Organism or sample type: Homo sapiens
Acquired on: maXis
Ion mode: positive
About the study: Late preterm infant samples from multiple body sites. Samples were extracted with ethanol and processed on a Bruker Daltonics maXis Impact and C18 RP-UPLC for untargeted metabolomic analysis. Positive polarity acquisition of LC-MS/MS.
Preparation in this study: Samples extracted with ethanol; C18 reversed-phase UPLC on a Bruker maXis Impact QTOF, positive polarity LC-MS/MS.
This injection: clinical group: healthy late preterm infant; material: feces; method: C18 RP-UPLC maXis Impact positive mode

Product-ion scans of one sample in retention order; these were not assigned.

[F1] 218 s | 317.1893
- major (>25%): 105.039 107.054 149.067
- moderate (5-25%): 133.071 147.086 150.071
- minor (<5%): 106.042 108.058

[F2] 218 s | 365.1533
- major (>25%): 345.197 363.209
- moderate (5-25%): 233.104 346.199 365.156

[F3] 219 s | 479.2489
- major (>25%): 107.054 187.121 281.167
- moderate (5-25%): 133.072 147.087 149.068 161.104 267.134 267.167 477.259

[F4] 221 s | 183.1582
- major (>25%): 72.086
- moderate (5-25%): 73.090 105.046 107.072 113.972 116.063 120.085 121.091 122.097 135.107

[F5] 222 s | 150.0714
- major (>25%): 95.055 105.041
- moderate (5-25%): 77.044 106.045

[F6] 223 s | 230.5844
- major (>25%): 105.040 149.068 179.011 197.023 215.035
- moderate (5-25%): 95.055 106.043 150.071 161.000 216.037

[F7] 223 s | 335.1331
- major (>25%): 105.040 197.023 215.034 230.083 267.069 285.080
- moderate (5-25%): 149.068 163.037 179.011 207.065

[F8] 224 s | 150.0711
- major (>25%): 95.055 105.041
- moderate (5-25%): 77.043 106.044

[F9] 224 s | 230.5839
- major (>25%): 105.040 149.068 179.012 197.023 215.034
- moderate (5-25%): 77.043 95.055 106.043 161.000 216.037

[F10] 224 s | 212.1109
- major (>25%): 105.040 149.068
- moderate (5-25%): 77.044 95.055 106.043 150.071

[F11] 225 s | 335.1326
- major (>25%): 105.039 149.068 197.023 215.034 230.083 267.068 285.079
- moderate (5-25%): 163.037 179.012 207.065

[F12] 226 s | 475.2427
- major (>25%): 184.085 229.109
- moderate (5-25%): 130.073 151.047 183.101 185.089 188.081 230.112 279.153 297.166
